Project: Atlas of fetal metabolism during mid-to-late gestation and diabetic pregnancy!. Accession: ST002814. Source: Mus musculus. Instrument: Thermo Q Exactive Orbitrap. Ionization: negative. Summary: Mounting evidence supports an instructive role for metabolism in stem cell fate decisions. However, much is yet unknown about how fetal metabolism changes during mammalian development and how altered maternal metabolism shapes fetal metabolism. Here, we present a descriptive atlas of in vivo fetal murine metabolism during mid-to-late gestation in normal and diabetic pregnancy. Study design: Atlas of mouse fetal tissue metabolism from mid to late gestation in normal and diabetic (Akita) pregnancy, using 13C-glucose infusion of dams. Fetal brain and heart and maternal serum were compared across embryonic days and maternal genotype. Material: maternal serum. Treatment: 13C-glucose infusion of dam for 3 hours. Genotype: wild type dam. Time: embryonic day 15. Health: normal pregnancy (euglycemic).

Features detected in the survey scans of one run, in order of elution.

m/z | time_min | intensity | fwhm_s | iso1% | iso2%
215.0611 | 7.20 | 1.2e5 | 24 | - | -
182.8964 | 7.20 | 1.2e5 | 138 | - | -
195.0747 | 7.20 | 1.1e5 | 33 | - | -
182.9901 | 7.20 | 1.1e5 | 98 | - | -
171.0049 | 7.20 | 8.7e4 | 12 | - | -
217.0718 | 7.20 | 8.0e4 | 42 | - | -
468.1465 | 7.20 | 8.0e4 | 15 | - | -
129.0904 | 7.20 | 7.4e4 | 12 | - | -
89.0005 | 7.20 | 7.4e4 | 21 | - | -
152.0337 | 7.20 | 6.5e4 | 21 | - | -
168.0486 | 7.20 | 6.5e4 | 21 | - | -
229.0817 | 7.20 | 6.5e4 | 21 | - | -
193.0247 | 7.20 | 6.3e4 | 42 | - | -
215.0206 | 7.25 | 5.0e5 | 33 | - | -
215.0228 | 7.25 | 3.3e5 | 33 | - | -
215.1164 | 7.25 | 3.2e5 | 21 | - | -
407.0780 | 7.25 | 2.3e5 | 15 | - | -
277.0573 | 7.25 | 2.3e5 | 12 | - | -
144.0366 | 7.25 | 2.2e5 | 30 | - | -
221.1403 | 7.25 | 2.1e5 | 36 | - | -
386.1443 | 7.25 | 2.0e5 | 15 | - | -
225.0528 | 7.25 | 1.8e5 | 33 | - | -
413.0981 | 7.25 | 1.6e5 | 15 | - | -
310.1136 | 7.25 | 1.6e5 | 15 | - | -
547.1662 | 7.25 | 1.2e5 | 30 | - | -
73.0279 | 7.25 | 1.1e5 | 42 | - | -
223.0372 | 7.25 | 1.0e5 | 24 | - | -
527.0853 | 7.25 | 8.6e4 | 21 | - | -
171.1374 | 7.25 | 7.1e4 | 45 | - | -
167.0561 | 7.25 | 7.1e4 | 39 | - | -
92.0231 | 7.25 | 5.4e4 | 21 | - | -
390.1414 | 7.25 | 5.0e4 | 18 | - | -
85.0279 | 7.30 | 4.5e5 | 36 | - | -
308.1167 | 7.30 | 4.4e5 | 21 | - | -
87.0071 | 7.30 | 4.2e5 | 51 | - | -
279.0755 | 7.30 | 3.4e5 | 15 | - | -
294.0274 | 7.30 | 3.2e5 | 24 | - | -
511.1580 | 7.30 | 2.8e5 | 15 | - | -
376.1332 | 7.30 | 2.4e5 | 27 | - | -
362.1278 | 7.30 | 2.3e5 | 27 | - | -
117.0360 | 7.30 | 2.3e5 | 30 | - | -
553.1859 | 7.30 | 2.2e5 | 30 | 43 | -
123.9946 | 7.30 | 2.2e5 | 21 | - | -
123.9852 | 7.30 | 1.8e5 | 21 | - | -
559.2060 | 7.30 | 1.5e5 | 27 | - | -
435.1369 | 7.30 | 1.4e5 | 24 | - | -
378.1387 | 7.30 | 9.6e4 | 27 | - | -
558.2058 | 7.30 | 7.8e4 | 24 | - | -
179.0807 | 7.30 | 7.7e4 | 21 | - | -
761.1864 | 7.30 | 7.1e4 | 12 | - | -
92.0425 | 7.30 | 7.0e4 | 15 | - | -
179.0284 | 7.30 | 6.9e4 | 24 | - | -
182.0645 | 7.34 | 6.3e5 | 30 | 20 | 12
372.1286 | 7.34 | 6.3e5 | 30 | - | -
149.0438 | 7.34 | 5.3e5 | 30 | - | -
438.1472 | 7.34 | 5.1e5 | 18 | 21 | 16
184.0712 | 7.34 | 5.0e5 | 30 | - | -
630.1179 | 7.34 | 3.7e5 | 18 | - | -
309.1200 | 7.34 | 3.2e5 | 21 | - | -
95.0122 | 7.34 | 3.2e5 | 30 | - | -
122.0434 | 7.34 | 2.1e5 | 30 | - | -
378.1475 | 7.34 | 2.1e5 | 27 | - | -
636.1722 | 7.34 | 1.9e5 | 18 | - | -
242.0504 | 7.34 | 1.9e5 | 24 | - | -
103.9973 | 7.34 | 1.8e5 | 59 | - | -
364.1347 | 7.34 | 1.8e5 | 24 | - | -
166.0606 | 7.34 | 1.7e5 | 27 | - | -
145.0529 | 7.34 | 1.7e5 | 21 | - | -
175.0595 | 7.34 | 1.6e5 | 27 | - | -
268.1025 | 7.34 | 1.4e5 | 15 | - | -
368.1475 | 7.34 | 1.3e5 | 30 | - | -
262.0555 | 7.34 | 1.3e5 | 30 | - | -
89.0138 | 7.34 | 1.2e5 | 30 | - | -
187.0788 | 7.34 | 7.6e4 | 21 | - | -
76.0379 | 7.34 | 7.4e4 | 24 | - | -
141.0152 | 7.34 | 7.1e4 | 30 | - | -
218.0074 | 7.34 | 5.9e4 | 15 | - | -
136.0500 | 7.40 | 5.1e5 | 30 | - | -
505.1037 | 7.40 | 4.5e5 | 21 | - | -
145.0392 | 7.40 | 3.9e5 | 18 | - | -
370.1131 | 7.40 | 3.9e5 | 27 | 37 | -
228.0800 | 7.40 | 3.6e5 | 24 | - | -
90.0171 | 7.40 | 2.6e5 | 30 | - | -
112.0499 | 7.40 | 2.5e5 | 41 | - | -
116.0328 | 7.40 | 1.9e5 | 33 | - | -
164.0538 | 7.40 | 1.7e5 | 30 | - | -
755.1315 | 7.40 | 1.6e5 | 15 | - | -
248.0706 | 7.40 | 1.3e5 | 24 | - | -
99.0070 | 7.40 | 1.1e5 | 36 | - | -
150.0471 | 7.40 | 1.1e5 | 21 | - | -
183.0279 | 7.40 | 1.1e5 | 62 | - | -
363.1311 | 7.40 | 9.7e4 | 21 | - | -
87.0256 | 7.40 | 9.4e4 | 24 | - | -
125.9858 | 7.40 | 7.3e4 | 12 | - | -
225.0601 | 7.40 | 6.3e4 | 15 | - | -
125.0027 | 7.45 | 5.7e5 | 18 | - | -
124.0244 | 7.45 | 5.5e5 | 21 | - | -
145.1060 | 7.45 | 4.5e5 | 18 | 18 | -
202.0706 | 7.45 | 4.0e5 | 18 | - | -
123.9981 | 7.45 | 3.5e5 | 18 | - | -
100.0289 | 7.45 | 2.3e5 | 33 | - | -
624.0627 | 7.45 | 2.1e5 | 18 | - | -
173.0439 | 7.45 | 1.9e5 | 21 | - | -
222.0606 | 7.45 | 1.7e5 | 27 | - | -
749.0769 | 7.45 | 1.5e5 | 15 | - | -
501.0446 | 7.45 | 1.4e5 | 18 | - | -
374.0347 | 7.45 | 1.3e5 | 21 | - | -
320.0640 | 7.45 | 1.2e5 | 27 | - | -
370.1544 | 7.45 | 1.2e5 | 27 | - | -
327.0669 | 7.45 | 9.4e4 | 12 | - | -
109.0390 | 7.45 | 8.6e4 | 12 | - | -
86.0312 | 7.45 | 8.0e4 | 27 | - | -
281.2666 | 7.45 | 6.9e4 | 45 | - | -
417.1859 | 7.45 | 5.4e4 | 21 | - | -
377.1362 | 7.45 | 4.8e4 | 21 | - | -
330.1404 | 7.49 | 5.4e5 | 18 | - | -
123.9872 | 7.49 | 4.5e5 | 15 | - | -
329.1370 | 7.49 | 4.1e5 | 18 | - | -
146.0575 | 7.49 | 4.0e5 | 18 | - | -
128.0529 | 7.49 | 2.7e5 | 18 | - | -
521.0303 | 7.49 | 1.8e5 | 12 | - | -
89.0411 | 7.49 | 1.7e5 | 36 | - | -
129.0563 | 7.49 | 1.6e5 | 18 | - | -
83.0122 | 7.49 | 1.6e5 | 33 | - | -
498.1376 | 7.49 | 1.4e5 | 30 | - | -
125.0339 | 7.49 | 1.3e5 | 18 | - | -
305.0322 | 7.49 | 1.1e5 | 15 | - | -
396.0166 | 7.49 | 1.1e5 | 15 | - | -
182.8986 | 7.49 | 7.9e4 | 24 | - | -
548.1692 | 7.49 | 7.1e4 | 21 | - | -
147.0474 | 7.49 | 6.9e4 | 15 | - | -
111.0071 | 7.49 | 6.8e4 | 63 | - | -
98.0230 | 7.49 | 6.7e4 | 36 | - | -
145.0801 | 7.55 | 5.3e5 | 12 | - | -
317.1280 | 7.55 | 5.2e5 | 18 | - | -
147.0281 | 7.55 | 4.9e5 | 66 | - | -
113.0339 | 7.55 | 3.8e5 | 18 | - | -
145.0541 | 7.55 | 3.8e5 | 21 | - | -
253.0552 | 7.55 | 3.3e5 | 21 | - | -
194.9785 | 7.55 | 3.0e5 | 15 | - | -
188.1024 | 7.55 | 2.8e5 | 24 | - | -
335.0936 | 7.55 | 2.4e5 | 33 | - | -
391.1007 | 7.55 | 2.1e5 | 12 | - | -
167.0421 | 7.55 | 1.7e5 | 21 | - | -
145.0476 | 7.55 | 1.2e5 | 27 | - | -
272.9986 | 7.55 | 1.2e5 | 24 | - | -
382.0466 | 7.55 | 1.1e5 | 27 | - | -
343.0442 | 7.55 | 1.1e5 | 15 | - | -
195.0122 | 7.55 | 1.1e5 | 15 | - | -
356.1478 | 7.55 | 9.7e4 | 15 | - | -
171.0179 | 7.55 | 8.8e4 | 12 | - | -
492.1176 | 7.55 | 8.6e4 | 27 | - | -
381.0823 | 7.55 | 8.1e4 | 36 | - | -
99.0434 | 7.55 | 6.9e4 | 29 | - | -
294.0635 | 7.55 | 6.9e4 | 15 | - | -
272.1071 | 7.60 | 6.1e5 | 15 | - | -
293.0978 | 7.60 | 3.1e5 | 18 | - | -
122.0010 | 7.60 | 2.5e5 | 18 | - | -
267.0709 | 7.60 | 2.5e5 | 18 | - | -
197.0534 | 7.60 | 2.5e5 | 15 | - | -
313.1109 | 7.60 | 2.4e5 | 18 | - | -
191.0546 | 7.60 | 2.2e5 | 24 | - | -
397.1212 | 7.60 | 1.8e5 | 15 | - | -
175.0708 | 7.60 | 1.8e5 | 15 | - | -
114.0180 | 7.60 | 1.5e5 | 21 | - | -
218.0655 | 7.60 | 1.4e5 | 12 | - | -
161.0551 | 7.60 | 1.4e5 | 12 | - | -
418.1118 | 7.60 | 1.3e5 | 15 | - | -
259.0560 | 7.60 | 1.2e5 | 15 | - | -
159.0281 | 7.60 | 9.8e4 | 15 | - | -
189.0389 | 7.60 | 8.6e4 | 15 | - | -
379.0670 | 7.60 | 8.6e4 | 12 | - | -
202.1180 | 7.60 | 8.1e4 | 12 | - | -
195.0640 | 7.60 | 8.1e4 | 12 | - | -
292.1333 | 7.60 | 6.2e4 | 18 | - | -
80.9635 | 7.60 | 5.6e4 | 18 | - | -
103.0020 | 7.60 | 5.1e4 | 36 | - | -
399.0929 | 7.65 | 6.4e5 | 9 | - | -
371.0812 | 7.65 | 2.9e5 | 18 | - | -
137.0062 | 7.65 | 2.8e5 | 21 | - | -
217.0815 | 7.65 | 2.3e5 | 15 | - | -
170.9952 | 7.65 | 2.0e5 | 66 | - | -
299.1175 | 7.65 | 2.0e5 | 18 | - | -
145.0492 | 7.65 | 1.8e5 | 26 | - | -
411.0726 | 7.65 | 1.6e5 | 12 | - | -
115.0383 | 7.65 | 1.3e5 | 54 | - | -
196.0272 | 7.65 | 1.3e5 | 12 | - | -
377.1015 | 7.65 | 1.2e5 | 24 | - | -
283.9859 | 7.65 | 8.9e4 | 21 | - | -
166.0162 | 7.69 | 6.2e5 | 20 | - | -
324.0919 | 7.69 | 5.6e5 | 18 | 13 | -
341.1072 | 7.69 | 5.1e5 | 18 | - | -
299.0234 | 7.69 | 3.9e5 | 15 | - | -
168.0229 | 7.69 | 3.9e5 | 23 | - | -
144.0047 | 7.69 | 3.2e5 | 59 | - | -
294.0745 | 7.69 | 3.1e5 | 23 | - | -
444.1700 | 7.69 | 1.5e5 | 15 | - | -
264.1079 | 7.69 | 1.4e5 | 15 | - | -
294.0829 | 7.69 | 1.2e5 | 15 | - | -
182.9541 | 7.69 | 9.0e4 | 39 | - | -
